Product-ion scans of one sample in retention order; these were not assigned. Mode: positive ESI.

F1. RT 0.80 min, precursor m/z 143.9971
Mass	Height %
84.961	100
111.128	5
116.000	33
117.996	28
125.983	11
144.000	9

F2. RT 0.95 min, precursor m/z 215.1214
Mass	Height %
150.936	100
155.081	55
194.002	23

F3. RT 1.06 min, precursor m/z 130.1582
Mass	Height %
127.521	11
130.159	100

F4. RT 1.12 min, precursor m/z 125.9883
Mass	Height %
84.961	100
89.057	10
98.979	16
102.970	16
112.988	15
125.985	11

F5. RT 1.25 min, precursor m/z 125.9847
Mass	Height %
84.959	100
97.961	16
107.955	25
111.999	19
121.001	17

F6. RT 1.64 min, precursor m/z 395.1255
Mass	Height %
363.246	14
364.039	6
364.096	6
364.179	6
364.232	4
365.109	11
366.067	10
395.129	100

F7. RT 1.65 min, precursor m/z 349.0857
Mass	Height %
185.039	11
329.218	4
338.462	5
349.090	100

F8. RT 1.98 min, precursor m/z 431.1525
Mass	Height %
163.039	63
190.962	47
324.148	20
327.109	100
347.167	32
387.159	85

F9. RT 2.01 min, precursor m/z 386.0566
Mass	Height %
165.022	20
172.196	15
205.048	45
223.063	54
237.067	14
244.821	18
265.076	59
283.086	75
289.098	26
333.147	21
345.026	12
363.042	100
363.092	19
381.054	37

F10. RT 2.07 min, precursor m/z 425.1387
Mass	Height %
191.389	20
425.143	100

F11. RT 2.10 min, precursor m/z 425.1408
Mass	Height %
191.174	10
425.142	100

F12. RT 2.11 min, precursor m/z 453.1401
Mass	Height %
294.023	100
377.726	25
379.362	30
411.878	68

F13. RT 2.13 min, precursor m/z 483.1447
Mass	Height %
171.794	22
445.604	5
483.146	100

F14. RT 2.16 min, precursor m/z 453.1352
Mass	Height %
308.071	15
453.137	100

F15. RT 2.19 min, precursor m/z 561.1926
Mass	Height %
220.073	17
351.093	39
561.188	100

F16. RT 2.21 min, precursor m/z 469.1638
Mass	Height %
185.045	4
326.166	15
469.164	100

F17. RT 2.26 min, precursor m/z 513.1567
Mass	Height %
265.133	11
384.836	7
513.156	100

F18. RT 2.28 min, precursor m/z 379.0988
Mass	Height %
263.075	71
310.259	100

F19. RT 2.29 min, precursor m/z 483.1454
Mass	Height %
217.193	3
369.021	11
483.148	100

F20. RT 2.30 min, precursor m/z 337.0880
Mass	Height %
175.030	58
198.068	75
287.042	65
305.077	100

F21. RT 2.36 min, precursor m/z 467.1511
Mass	Height %
164.076	18
226.095	24
353.040	16
423.157	5
467.151	100

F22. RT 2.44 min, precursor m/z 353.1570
Mass	Height %
144.934	36
151.038	100
173.102	14
230.136	81
325.344	15

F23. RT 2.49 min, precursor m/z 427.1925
Mass	Height %
316.756	4
421.968	7
427.196	100

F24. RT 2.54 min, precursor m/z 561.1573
Mass	Height %
422.973	100
557.470	25

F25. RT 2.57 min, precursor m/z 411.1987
Mass	Height %
95.082	12
411.197	100

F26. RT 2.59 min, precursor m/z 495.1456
Mass	Height %
478.130	100

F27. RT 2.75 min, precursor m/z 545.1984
Mass	Height %
538.633	2
545.202	100

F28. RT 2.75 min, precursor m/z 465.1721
Mass	Height %
145.121	10
170.993	8
171.143	10
187.033	4
465.174	100

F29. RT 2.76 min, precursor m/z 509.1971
Mass	Height %
269.055	8
509.190	100

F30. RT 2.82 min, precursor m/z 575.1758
Mass	Height %
557.175	2
575.177	100

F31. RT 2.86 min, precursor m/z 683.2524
Mass	Height %
319.079	63
481.125	100

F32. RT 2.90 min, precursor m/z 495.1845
Mass	Height %
163.031	16
176.128	5
379.099	9
495.178	100

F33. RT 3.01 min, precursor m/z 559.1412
Mass	Height %
131.088	24
220.038	22
362.077	6
364.767	18
529.293	24
559.149	100

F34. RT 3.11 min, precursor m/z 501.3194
Mass	Height %
108.054	25
109.100	21
177.054	96
183.111	18
205.161	23
209.127	17
217.160	18
225.160	27
235.142	24
339.106	22
439.319	18
443.274	19
483.324	18
501.318	100

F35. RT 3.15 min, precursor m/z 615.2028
Mass	Height %
240.143	17
360.440	5
435.124	12
615.208	100

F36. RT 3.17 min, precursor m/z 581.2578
Mass	Height %
147.114	13
177.050	100
190.046	7
207.151	23
225.139	5
339.112	30
419.200	9
519.220	6

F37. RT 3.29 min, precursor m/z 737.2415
Mass	Height %
499.119	6
527.148	15
541.180	7
545.310	3
737.239	100

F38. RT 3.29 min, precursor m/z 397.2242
Mass	Height %
71.052	23
113.094	24
149.131	13
177.050	21
181.160	28
189.988	22
193.012	25
261.022	21
281.256	100
287.096	21
299.258	22
302.036	10
317.277	31
383.060	13

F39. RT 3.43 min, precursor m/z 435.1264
Mass	Height %
186.063	10
249.287	4
351.105	11
391.059	12
391.134	28
417.172	7
435.125	100

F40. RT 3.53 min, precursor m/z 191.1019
Mass	Height %
149.965	8
191.103	100

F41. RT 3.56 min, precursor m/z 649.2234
Mass	Height %
279.012	23
441.146	100
441.196	5

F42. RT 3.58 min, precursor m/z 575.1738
Mass	Height %
253.083	14
323.086	5
398.092	11
455.151	100
479.204	16
502.216	6
575.172	75

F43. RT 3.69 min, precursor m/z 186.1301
Mass	Height %
84.970	9
127.091	37
145.106	17
163.113	100
181.126	9
186.128	20

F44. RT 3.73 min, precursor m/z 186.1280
Mass	Height %
75.030	14
93.039	8
95.022	17
127.090	14
131.037	17
145.108	36
146.966	16
148.084	3
154.125	3
154.199	6
163.114	100
181.126	59
186.127	18

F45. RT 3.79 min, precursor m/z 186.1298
Mass	Height %
75.025	6
77.004	8
81.074	5
89.046	6
95.123	6
99.058	5
144.070	6
145.104	12
145.901	9
161.095	4
163.113	100
181.119	24
186.126	17

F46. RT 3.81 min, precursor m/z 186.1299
Mass	Height %
89.042	14
99.060	10
145.100	21
150.090	11
163.114	100
165.079	7
181.115	3
186.132	44

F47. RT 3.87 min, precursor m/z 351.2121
Mass	Height %
179.061	11
247.063	10
249.805	4
287.056	10
351.216	100

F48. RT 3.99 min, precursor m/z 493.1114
Mass	Height %
123.043	25
181.059	19
185.024	13
233.041	15
250.056	12
268.075	38
269.075	16
279.063	19
313.068	100
314.081	10
321.078	10
347.064	13
365.068	13
458.113	10

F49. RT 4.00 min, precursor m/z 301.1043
Mass	Height %
80.885	28
245.120	9
273.019	20
273.147	17
274.772	5
286.046	100
296.038	10
301.105	52

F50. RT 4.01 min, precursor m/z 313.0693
Mass	Height %
239.169	69
248.895	60
267.060	94
286.178	21
298.149	83
302.102	100

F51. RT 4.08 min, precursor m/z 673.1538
Mass	Height %
163.036	100
163.064	21
163.115	4
215.068	12
250.065	12
268.071	14
269.086	50
282.049	30
285.072	75
313.059	42
401.084	23
493.116	8

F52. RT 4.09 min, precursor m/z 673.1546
Mass	Height %
135.048	17
163.038	100
164.038	9
173.866	10
176.062	9
239.067	7
253.042	11
281.089	15
314.070	15
337.066	10
365.068	11
401.100	8
447.099	14
475.130	8

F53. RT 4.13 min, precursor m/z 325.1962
Mass	Height %
140.013	16
199.136	10
269.077	13
325.197	100

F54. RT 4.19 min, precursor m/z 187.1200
Mass	Height %
159.010	13
163.969	20
187.122	100

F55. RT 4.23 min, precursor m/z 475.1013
Mass	Height %
117.033	10
135.041	10
163.040	100
163.136	9
164.214	4
221.072	11
295.052	16
395.091	11
429.104	7

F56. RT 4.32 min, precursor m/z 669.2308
Mass	Height %
279.139	9
307.124	21
309.175	9
322.151	100
322.215	13
323.154	8
324.951	5
325.313	8
325.366	10
355.149	24

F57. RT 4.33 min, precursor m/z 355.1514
Mass	Height %
271.064	12
271.091	11
282.060	7
293.114	7
297.915	7
299.052	7
300.053	7
315.082	7
316.090	17
317.097	7
322.156	100
331.017	8
350.029	9
353.082	9

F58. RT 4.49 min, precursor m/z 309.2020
Mass	Height %
115.082	32
141.826	17
177.053	23
247.025	12
286.053	5
309.203	100

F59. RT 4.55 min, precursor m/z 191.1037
Mass	Height %
97.066	9
107.931	4
121.021	7
134.063	10
167.795	10
191.107	100

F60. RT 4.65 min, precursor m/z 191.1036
Mass	Height %
175.030	100
177.204	82

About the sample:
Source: Rosmarinus officinalis
Acquired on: Maxis II qTOF
Method: Maxis II qTOF
Material: leaf
Setting: plant zone 4
Study: Rosmarinus officinalis - Rosemary plant - 3D molecular cartography
